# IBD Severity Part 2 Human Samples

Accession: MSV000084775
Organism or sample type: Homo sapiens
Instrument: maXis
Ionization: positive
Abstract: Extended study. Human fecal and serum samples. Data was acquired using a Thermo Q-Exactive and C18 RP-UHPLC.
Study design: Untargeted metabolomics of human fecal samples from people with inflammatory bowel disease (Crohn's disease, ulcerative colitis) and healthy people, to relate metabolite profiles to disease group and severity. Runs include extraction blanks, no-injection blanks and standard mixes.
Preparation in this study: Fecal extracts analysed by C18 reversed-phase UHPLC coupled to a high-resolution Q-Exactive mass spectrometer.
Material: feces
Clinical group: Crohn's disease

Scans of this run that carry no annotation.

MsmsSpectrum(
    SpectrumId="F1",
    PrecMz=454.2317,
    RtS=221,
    msms=[(86.0971, 5), (89.0617, 6), (116.0702, 3), (127.0390, 4), (150.0925, 3), (173.0780, 5), (180.0726, 2), (180.1011, 8), (199.0959, 4), (217.1041, 5), (261.1295, 5), (288.1960, 3), (305.1832, 3), (333.1296, 3), (348.8394, 2), (349.1824, 3), (353.1558, 3), (358.8879, 3), (393.2151, 3), (419.1619, 3), (428.9847, 3), (432.2195, 3), (433.2013, 3), (435.1340, 2), (451.2589, 2), (454.2253, 100)]
)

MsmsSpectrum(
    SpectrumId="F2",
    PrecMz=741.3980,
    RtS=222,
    msms=[(133.0872, 1), (741.3883, 100)]
)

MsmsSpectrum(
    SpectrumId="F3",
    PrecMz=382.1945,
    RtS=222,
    msms=[(69.0347, 1), (73.0297, 1), (86.0993, 1), (89.0602, 1), (111.0454, 1), (126.0902, 1), (130.0895, 2), (139.0525, 1), (149.1065, 1), (180.1037, 2), (182.0735, 1), (184.1140, 1), (208.0974, 1), (221.1336, 1), (229.0899, 1), (270.0134, 1), (283.1406, 1), (287.1214, 1), (299.0931, 1), (305.1293, 1), (323.1859, 1), (346.1620, 1), (347.1744, 1), (349.1833, 2), (379.6807, 1), (380.1846, 1), (382.1889, 100)]
)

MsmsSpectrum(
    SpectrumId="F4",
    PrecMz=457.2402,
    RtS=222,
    msms=[(89.0624, 5), (95.0495, 2), (110.0379, 1), (111.0445, 2), (133.0875, 3), (155.0728, 3), (177.1134, 3), (181.1050, 2), (199.0938, 3), (217.1071, 2), (217.1350, 1), (221.1345, 1), (240.1521, 2), (243.1279, 2), (263.1086, 2), (266.0731, 1), (293.1867, 2), (327.2104, 3), (331.1815, 1), (334.1248, 1), (349.1869, 1), (389.4116, 1), (401.6920, 1), (413.0542, 1), (416.1590, 2), (432.2115, 3), (440.2476, 2), (454.1725, 1), (454.2257, 18), (454.7271, 15), (455.2296, 6), (455.7356, 2), (457.2334, 100)]
)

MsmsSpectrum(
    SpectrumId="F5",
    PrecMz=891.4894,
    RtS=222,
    msms=[(374.1663, 2), (622.0293, 2), (671.7141, 2), (746.7337, 2), (774.3552, 2), (887.5215, 2), (891.4763, 100)]
)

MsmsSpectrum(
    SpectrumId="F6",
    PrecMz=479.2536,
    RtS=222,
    msms=[(89.0631, 10), (110.0679, 4), (111.0460, 7), (131.0732, 5), (133.0866, 19), (166.0873, 6), (173.0805, 4), (174.0870, 5), (177.1110, 7), (180.1039, 9), (181.1021, 4), (199.0964, 6), (217.1106, 8), (239.1536, 4), (287.1513, 5), (295.1837, 5), (313.1502, 4), (346.1833, 4), (349.1875, 5), (371.1789, 4), (376.2176, 5), (382.2024, 4), (421.7271, 4), (454.2190, 7), (454.7361, 5), (455.2269, 5), (460.2121, 5), (461.2353, 6), (468.2538, 4), (476.2392, 82), (476.7408, 100), (477.2401, 26), (477.7423, 4)]
)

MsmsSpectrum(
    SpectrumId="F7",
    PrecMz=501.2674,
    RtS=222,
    msms=[(84.0835, 14), (86.0970, 9), (89.0597, 6), (101.0725, 7), (120.0829, 6), (133.0854, 7), (168.1038, 10), (261.1279, 14), (272.1831, 7), (279.0529, 6), (362.1157, 6), (386.1293, 7), (390.4631, 7), (393.2107, 8), (440.1485, 7), (445.7029, 6), (459.2043, 6), (459.7167, 6), (498.2506, 100), (498.7505, 59), (499.1949, 6), (499.2332, 15)]
)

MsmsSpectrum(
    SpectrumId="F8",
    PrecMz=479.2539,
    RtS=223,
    msms=[(89.0602, 21), (113.0611, 3), (129.1034, 3), (133.0879, 10), (155.0703, 4), (177.1134, 6), (195.1163, 3), (199.0939, 4), (243.1224, 5), (260.1307, 3), (261.1279, 4), (262.1339, 3), (287.1445, 6), (305.1577, 4), (339.1549, 3), (350.1956, 3), (378.1670, 3), (389.1787, 5), (432.2070, 3), (454.2220, 5), (461.2393, 4), (476.2362, 100), (476.7395, 65), (477.2397, 26), (477.7429, 9)]
)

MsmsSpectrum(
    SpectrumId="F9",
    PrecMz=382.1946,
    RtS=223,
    msms=[(82.0666, 2), (89.0629, 1), (137.0631, 2), (176.1045, 2), (180.1041, 2), (181.1042, 2), (224.0890, 1), (226.0856, 2), (253.0901, 1), (277.1061, 2), (282.1188, 1), (287.0421, 1), (297.1665, 1), (303.1426, 2), (320.1516, 1), (332.8503, 1), (379.1879, 2), (379.6841, 9), (380.1897, 3), (380.2415, 1), (382.1894, 100)]
)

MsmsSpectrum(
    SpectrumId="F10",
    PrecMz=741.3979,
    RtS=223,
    msms=[(617.2081, 1), (622.0355, 1), (741.3876, 100)]
)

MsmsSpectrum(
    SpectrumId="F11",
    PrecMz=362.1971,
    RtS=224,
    msms=[(78.9995, 31), (87.0451, 33), (89.0607, 81), (120.0827, 100), (121.0839, 44), (122.0667, 57), (173.0766, 40), (174.1298, 39), (196.0883, 40), (251.0793, 52), (265.1100, 43), (276.1233, 33), (292.8997, 58), (295.7653, 30), (330.1298, 34), (350.1399, 32), (360.1818, 91)]
)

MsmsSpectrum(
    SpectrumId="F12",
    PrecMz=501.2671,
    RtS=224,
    msms=[(86.1003, 21), (89.0593, 18), (120.0756, 10), (133.0872, 44), (177.1150, 17), (195.1239, 27), (243.1274, 13), (375.1992, 11), (381.1640, 13), (387.0682, 13), (387.1430, 10), (393.2135, 16), (404.4239, 10), (421.2383, 16), (449.1644, 10), (498.2535, 100), (498.7515, 92), (499.2554, 41), (499.7550, 37)]
)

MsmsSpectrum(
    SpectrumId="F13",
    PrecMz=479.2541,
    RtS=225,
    msms=[(86.0988, 6), (87.0436, 5), (89.0608, 25), (111.0472, 9), (113.0605, 7), (125.0710, 4), (127.0979, 3), (133.0860, 23), (155.0700, 6), (166.0922, 4), (173.0824, 10), (177.1125, 4), (180.1039, 15), (195.1275, 5), (199.0966, 5), (254.0805, 4), (261.1391, 5), (263.1042, 4), (277.1163, 4), (287.1531, 6), (356.1612, 4), (357.1676, 4), (365.1819, 3), (371.1696, 3), (375.1936, 3), (422.2267, 3), (426.7100, 3), (454.2281, 5), (455.2323, 3), (461.2402, 4), (461.2899, 4), (464.2675, 5), (476.2367, 100), (476.7375, 65), (477.2431, 23), (477.7429, 12)]
)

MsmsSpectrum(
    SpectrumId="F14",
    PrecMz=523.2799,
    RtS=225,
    msms=[(87.0441, 5), (120.0845, 6), (133.0867, 12), (181.1032, 6), (213.1237, 7), (217.1064, 8), (243.1227, 6), (261.1360, 8), (271.1167, 6), (314.1283, 5), (349.1851, 10), (369.3999, 5), (395.1371, 7), (415.1925, 5), (436.3582, 5), (440.1798, 6), (458.9050, 5), (465.3311, 5), (476.2335, 5), (520.2610, 100), (520.7647, 74), (521.2643, 33), (521.7619, 12)]
)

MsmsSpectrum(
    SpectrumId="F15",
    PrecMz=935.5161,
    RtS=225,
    msms=[(321.1387, 76), (810.7289, 100)]
)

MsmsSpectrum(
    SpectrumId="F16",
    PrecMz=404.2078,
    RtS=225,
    msms=[(99.0443, 1), (111.0444, 1), (129.0578, 1), (133.0868, 1), (161.0662, 1), (166.0923, 1), (180.0975, 1), (238.0389, 1), (256.0490, 1), (260.1089, 1), (288.7633, 1), (303.1436, 1), (330.1046, 1), (364.1137, 1), (375.2031, 1), (381.1365, 1), (391.1943, 1), (401.1934, 3), (401.6947, 4), (402.1981, 2), (404.2029, 100)]
)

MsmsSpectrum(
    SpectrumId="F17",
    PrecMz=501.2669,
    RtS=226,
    msms=[(86.0968, 1), (89.0606, 2), (111.0438, 1), (133.0875, 2), (137.0611, 1), (155.0698, 1), (239.1506, 1), (243.1313, 1), (261.1328, 1), (305.1581, 1), (393.2132, 1), (498.2517, 16), (498.7537, 10), (499.2550, 4), (499.7521, 1), (501.2600, 100)]
)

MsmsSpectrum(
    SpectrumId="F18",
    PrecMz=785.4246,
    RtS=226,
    msms=[(155.0687, 1), (180.1022, 1), (397.0301, 1), (468.9309, 1), (622.0234, 1), (749.8231, 1), (785.4139, 100)]
)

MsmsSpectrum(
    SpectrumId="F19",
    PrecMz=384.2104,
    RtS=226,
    msms=[(89.0602, 26), (99.0432, 39), (111.0467, 18), (126.0935, 18), (129.0586, 19), (133.0890, 48), (144.0790, 49), (177.0502, 17), (177.1127, 19), (265.0896, 19), (305.1566, 16), (359.6834, 22), (381.6965, 100), (382.1898, 90), (382.6979, 19)]
)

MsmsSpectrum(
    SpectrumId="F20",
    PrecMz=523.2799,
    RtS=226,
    msms=[(81.0323, 1), (86.0988, 2), (87.0448, 1), (89.0608, 4), (116.0732, 1), (133.0869, 8), (151.0977, 1), (155.0729, 1), (177.1139, 3), (180.1036, 1), (217.1162, 1), (226.1236, 1), (228.1270, 1), (239.1457, 1), (241.1275, 1), (303.1420, 1), (310.0890, 1), (312.1377, 1), (331.1793, 2), (393.2174, 1), (485.2034, 1), (501.2564, 1), (502.2474, 1), (515.7644, 1), (520.2607, 11), (520.7631, 6), (521.2684, 7), (521.3748, 1), (521.7666, 3), (523.2723, 100)]
)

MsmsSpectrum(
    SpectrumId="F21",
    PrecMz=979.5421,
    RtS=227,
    msms=[(155.0771, 2), (861.7969, 2), (979.5285, 100)]
)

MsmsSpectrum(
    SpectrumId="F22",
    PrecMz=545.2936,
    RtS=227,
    msms=[(133.0873, 10), (173.0767, 6), (217.1042, 8), (243.1261, 6), (259.0716, 4), (261.1367, 4), (303.1680, 6), (349.1832, 7), (371.1737, 6), (381.1333, 6), (393.2159, 4), (420.2113, 4), (520.5651, 4), (542.2776, 100), (542.7767, 58), (543.2722, 25), (543.7856, 7)]
)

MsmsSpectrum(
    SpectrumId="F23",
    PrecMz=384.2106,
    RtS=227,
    msms=[(87.0455, 6), (120.0849, 4), (140.0706, 5), (174.1511, 4), (177.1109, 5), (180.1041, 4), (182.0850, 4), (223.0900, 4), (259.0728, 4), (266.1298, 4), (292.1304, 4), (359.6895, 6), (382.1939, 16), (384.2056, 100)]
)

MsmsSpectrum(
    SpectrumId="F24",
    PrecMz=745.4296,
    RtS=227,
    msms=[(129.0511, 2), (180.1045, 2), (181.0232, 2), (392.1807, 1), (521.2759, 1), (565.2244, 1), (622.0239, 2), (622.1647, 1), (627.3458, 1), (644.0042, 1), (644.2264, 1), (645.0193, 1), (705.9835, 1), (741.3859, 4), (742.3835, 4), (743.3950, 2), (745.4193, 100)]
)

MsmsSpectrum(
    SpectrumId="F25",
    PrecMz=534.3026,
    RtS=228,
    msms=[(84.0451, 7), (89.0605, 27), (99.0501, 6), (133.0872, 26), (151.0971, 7), (177.1131, 16), (189.0872, 7), (199.1002, 9), (199.1830, 9), (217.1073, 12), (218.1136, 8), (230.1126, 6), (243.1222, 7), (261.0987, 7), (261.1332, 17), (305.1562, 12), (331.1761, 10), (374.1841, 7), (393.2057, 8), (433.2074, 9), (437.2356, 9), (440.0784, 8), (460.2335, 7), (461.1994, 7), (481.2577, 9), (482.2624, 9), (487.7306, 10), (501.2584, 100), (501.7605, 29), (502.2624, 13), (502.7669, 8), (509.2391, 41), (509.7417, 13), (512.2653, 13), (521.2560, 7), (523.2815, 7)]
)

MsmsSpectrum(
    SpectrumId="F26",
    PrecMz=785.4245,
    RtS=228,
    msms=[(110.0700, 6), (259.1480, 6), (359.1504, 6), (407.4827, 6), (785.4144, 100)]
)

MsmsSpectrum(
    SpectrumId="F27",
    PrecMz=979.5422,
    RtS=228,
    msms=[(491.7250, 100)]
)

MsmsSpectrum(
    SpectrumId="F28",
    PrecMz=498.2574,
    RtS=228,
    msms=[(87.0458, 11), (89.0597, 46), (90.0614, 11), (95.0479, 9), (99.0458, 8), (102.0561, 9), (111.0457, 17), (114.0584, 6), (129.1024, 6), (132.1059, 6), (133.0871, 78), (134.0891, 6), (136.0743, 8), (151.0957, 7), (155.0755, 6), (157.0867, 11), (177.1133, 19), (195.1240, 15), (199.0949, 6), (215.1446, 8), (239.1503, 11), (243.1232, 15), (293.1869, 10), (315.9869, 6), (327.1987, 7), (349.1818, 7), (381.1352, 8), (393.2095, 10), (399.1536, 7), (420.8692, 6), (426.2219, 6), (451.1254, 6), (453.2116, 6), (473.2287, 11), (489.2453, 6), (498.2508, 100)]
)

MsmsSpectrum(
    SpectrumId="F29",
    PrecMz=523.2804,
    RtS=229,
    msms=[(89.0609, 2), (133.0871, 2), (173.0801, 1), (217.1061, 1), (261.1352, 1), (305.1626, 1), (393.2056, 1), (520.2634, 10), (520.7666, 7), (521.2675, 5), (521.7759, 1), (523.2728, 100)]
)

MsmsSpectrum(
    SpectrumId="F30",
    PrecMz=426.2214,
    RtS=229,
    msms=[(89.0605, 18), (111.0477, 9), (120.0813, 11), (133.0847, 19), (177.1134, 11), (180.1028, 16), (181.0281, 8), (274.1402, 11), (331.1744, 14), (331.2176, 14), (349.1832, 10), (352.6900, 8), (368.9210, 8), (401.1914, 20), (401.6929, 14), (423.1508, 10), (423.2048, 33), (423.7100, 100), (424.2108, 29)]
)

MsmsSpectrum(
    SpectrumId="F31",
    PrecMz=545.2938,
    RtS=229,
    msms=[(83.0492, 1), (89.0603, 4), (113.0568, 1), (126.0940, 1), (133.0874, 7), (143.1172, 1), (155.0719, 1), (157.0851, 1), (177.1138, 3), (178.1146, 1), (180.1027, 2), (195.1261, 2), (199.0961, 1), (203.1419, 1), (217.1056, 1), (221.1376, 1), (239.1492, 1), (243.1266, 1), (255.1273, 1), (265.1715, 1), (283.1812, 2), (287.1529, 2), (305.1699, 1), (318.1817, 1), (327.1706, 1), (331.1821, 1), (371.2291, 1), (375.1965, 1), (393.0642, 1), (531.2657, 1), (534.7623, 1), (542.2802, 14), (542.7827, 7), (543.2690, 5), (543.7764, 1), (545.2861, 100)]
)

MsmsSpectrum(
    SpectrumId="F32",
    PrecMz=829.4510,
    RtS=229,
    msms=[(622.0333, 2), (675.0837, 1), (747.0050, 1), (782.5701, 1), (829.4400, 100)]
)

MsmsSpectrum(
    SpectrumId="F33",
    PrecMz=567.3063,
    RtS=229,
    msms=[(111.0419, 1), (120.0814, 1), (133.0868, 1), (177.1141, 1), (305.1838, 1), (520.2359, 1), (564.2908, 12), (564.7906, 7), (565.2889, 4), (567.2990, 100)]
)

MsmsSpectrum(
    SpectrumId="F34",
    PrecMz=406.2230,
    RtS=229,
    msms=[(69.0355, 1), (84.0456, 1), (89.0612, 7), (99.9861, 1), (116.0761, 1), (131.0707, 1), (133.0872, 5), (149.0625, 1), (166.0906, 1), (177.1127, 4), (180.1014, 2), (189.0429, 2), (224.0967, 1), (269.0847, 2), (331.1561, 1), (344.6925, 2), (403.2075, 2), (403.7084, 7), (404.2082, 5), (404.7023, 5), (406.2179, 100)]
)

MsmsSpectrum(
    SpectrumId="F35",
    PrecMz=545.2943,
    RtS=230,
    msms=[(89.0601, 21), (133.0863, 22), (177.1137, 6), (180.1033, 5), (287.1508, 6), (393.2093, 5), (542.2770, 100), (542.7802, 62), (543.2800, 29), (543.7756, 6)]
)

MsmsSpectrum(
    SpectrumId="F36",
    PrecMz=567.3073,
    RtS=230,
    msms=[(89.0611, 2), (133.0870, 1), (177.1144, 1), (180.0998, 1), (217.1056, 1), (239.1495, 1), (261.1313, 1), (283.1716, 1), (349.1776, 1), (393.2141, 2), (437.2245, 1), (481.2650, 1), (546.2888, 1), (554.2734, 1), (556.8079, 1), (564.2919, 12), (564.7928, 7), (565.2929, 4), (565.7905, 2), (567.2989, 100)]
)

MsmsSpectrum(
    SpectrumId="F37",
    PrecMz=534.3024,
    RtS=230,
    msms=[(89.0603, 82), (95.0506, 9), (111.0447, 13), (133.0865, 100), (134.0902, 12), (155.0696, 20), (156.0744, 10), (173.0768, 10), (177.1156, 17), (180.1036, 13), (186.0905, 10), (199.0964, 42), (217.1047, 51), (221.1382, 14), (239.1435, 9), (243.1210, 17), (261.1324, 53), (287.1509, 10), (305.1576, 51), (306.1629, 11), (327.1405, 10), (331.1733, 10), (349.1863, 46), (375.2012, 11), (393.2080, 57), (395.2131, 11), (433.2012, 13), (437.2381, 48), (438.2404, 12), (477.2333, 17), (481.2505, 9), (501.2604, 22), (503.2566, 9), (509.2446, 9), (521.2580, 23), (532.2748, 19)]
)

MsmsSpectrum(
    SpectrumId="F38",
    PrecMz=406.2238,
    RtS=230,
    msms=[(84.0809, 3), (100.0475, 3), (133.0878, 5), (180.1014, 2), (194.1230, 2), (221.1402, 4), (233.0740, 2), (251.0813, 2), (268.1820, 2), (293.1304, 2), (369.0689, 3), (403.7122, 4), (404.2012, 13), (404.7068, 2), (406.2197, 100)]
)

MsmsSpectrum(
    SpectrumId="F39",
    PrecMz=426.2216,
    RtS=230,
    msms=[(72.0819, 5), (111.0733, 2), (122.0636, 2), (133.0860, 5), (155.0706, 4), (166.0867, 3), (177.1141, 3), (207.0540, 3), (210.1159, 2), (331.1768, 2), (419.2345, 3), (423.7058, 3), (424.2158, 3), (426.2161, 100)]
)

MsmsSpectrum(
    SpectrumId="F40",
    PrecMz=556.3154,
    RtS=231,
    msms=[(72.0844, 6), (89.0619, 30), (113.0630, 5), (133.0871, 35), (166.0916, 6), (173.0791, 8), (177.1151, 17), (180.0977, 6), (217.1074, 17), (218.1073, 6), (239.1535, 6), (261.1311, 21), (287.1502, 13), (305.1571, 14), (349.1853, 13), (350.1804, 6), (389.1790, 8), (393.2079, 23), (394.2198, 6), (415.1918, 7), (433.2051, 8), (437.2335, 11), (477.2263, 7), (481.2641, 9), (521.2497, 7), (523.2733, 100), (523.7775, 30), (524.2830, 14), (525.2800, 11), (531.2559, 38), (531.7566, 26), (538.2556, 7), (553.2776, 9), (554.1981, 6), (554.2701, 8), (556.3121, 10)]
)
